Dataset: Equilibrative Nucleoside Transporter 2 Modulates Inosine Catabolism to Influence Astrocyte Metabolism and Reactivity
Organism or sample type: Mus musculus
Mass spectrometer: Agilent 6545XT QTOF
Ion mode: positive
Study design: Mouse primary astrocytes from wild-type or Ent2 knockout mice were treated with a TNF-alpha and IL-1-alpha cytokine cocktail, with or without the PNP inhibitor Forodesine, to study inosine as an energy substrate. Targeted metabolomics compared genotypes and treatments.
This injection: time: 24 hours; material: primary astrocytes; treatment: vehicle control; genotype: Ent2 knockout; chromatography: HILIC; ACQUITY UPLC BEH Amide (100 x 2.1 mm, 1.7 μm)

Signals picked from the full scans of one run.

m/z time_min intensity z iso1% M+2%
501.064 2.75 1.5e3 - - -
626.079 2.75 7.4e2 - - -
539.020 2.75 5.4e2 - - -
189.086 2.75 5.3e2 - - -
242.132 2.75 4.1e2 - - -
277.061 2.75 3.8e2 - - -
400.026 2.75 2.4e2 - - -
795.056 2.75 7.6e2 - - -
276.101 2.75 5.9e2 - - -
376.050 2.75 5.9e2 - - -
648.059 2.75 5.7e2 - - -
253.032 2.75 3.8e2 - - -
95.049 2.76 6.8e2 - - -
303.185 2.76 5.1e2 - - -
198.086 2.76 4.7e2 - - -
214.190 2.76 4.7e2 - - -
103.086 2.77 1.4e3 - - -
127.024 2.77 9.6e2 - - -
121.064 2.77 6.8e2 - - -
93.070 2.77 6.1e2 - - -
116.071 2.77 4.3e2 - - -
266.233 2.78 1.3e3 - - -
119.049 2.78 9.3e2 - - -
147.043 2.78 6.9e2 - - -
398.032 2.79 1.6e3 - - -
130.086 2.79 1.6e3 - - -
156.077 2.79 3.5e2 - - -
222.196 2.80 1.5e3 - - -
70.065 2.80 1.3e3 - - -
110.096 2.80 1.2e3 - - -
153.138 2.80 1.1e3 - - -
112.088 2.80 8.6e2 - - -
174.160 2.80 7.5e2 - - -
166.134 2.80 7.5e2 - - -
108.080 2.80 5.4e2 - - -
545.027 2.80 5.4e2 - - -
817.037 2.80 3.4e2 - - -
163.976 2.80 1.1e3 - - -
91.054 2.80 1.1e3 - - -
222.112 2.80 6.1e2 - - -
137.079 2.80 4.4e2 - - -
457.967 2.80 3.5e2 - - -
74.072 2.81 1.1e3 - - -
342.236 2.81 5.0e2 - - -
441.995 2.81 3.7e2 - - -
359.123 2.81 3.4e2 - - -
105.954 2.81 3.1e2 - - -
98.060 2.82 1.1e3 - - -
208.181 2.82 9.0e2 - - -
420.014 2.82 8.9e2 - - -
113.071 2.82 6.0e2 - - -
335.105 2.82 4.8e2 - - -
435.986 2.82 4.6e2 - - -
90.110 2.82 4.5e2 - - -
142.142 2.82 4.4e2 - - -
180.102 2.82 3.3e2 - - -
297.165 2.83 3.2e2 - - -
55.054 2.84 8.6e2 - - -
82.914 2.84 3.3e2 - - -
295.000 2.85 6.4e2 - - -
106.087 2.85 5.6e2 - - -
414.000 2.85 3.9e2 - - -
94.065 2.85 8.2e2 - - -
185.960 2.91 1.3e3 - - -
138.055 2.94 1.7e3 - - -
123.044 2.94 8.2e2 - - -
149.117 2.94 6.9e2 - - -
119.049 2.94 5.1e2 - - -
165.054 2.95 1.7e3 - - -
93.044 2.95 1.2e3 - - -
226.090 2.95 7.5e2 - - -
158.997 2.95 4.0e2 - - -
182.081 2.95 1.6e3 - - -
294.997 2.95 4.7e2 - - -
83.999 2.95 4.0e2 - - -
250.127 2.96 3.9e2 - - -
201.100 2.96 3.2e2 - - -
55.054 2.97 7.7e2 - - -
420.013 2.97 7.1e2 - - -
200.094 2.98 1.1e3 - - -
104.081 2.98 1.0e3 - - -
241.201 2.98 6.1e2 - - -
116.127 2.98 3.8e2 - - -
160.098 2.98 3.8e2 - - -
114.066 2.99 6.1e2 - - -
106.087 2.99 4.6e2 - - -
435.982 2.99 4.4e2 - - -
81.070 2.99 4.1e2 - - -
142.035 2.99 3.2e2 - - -
141.065 3.00 1.7e3 - - -
163.971 3.00 1.3e3 - - -
119.089 3.00 4.5e2 - - -
262.122 3.00 3.9e2 - - -
361.191 3.00 3.6e2 - - -
196.144 3.00 7.3e2 - - -
162.113 3.00 6.8e2 - - -
103.086 3.00 4.8e2 - - -
168.043 3.00 4.1e2 - - -
167.107 3.00 3.3e2 - - -
104.071 3.01 8.7e2 - - -
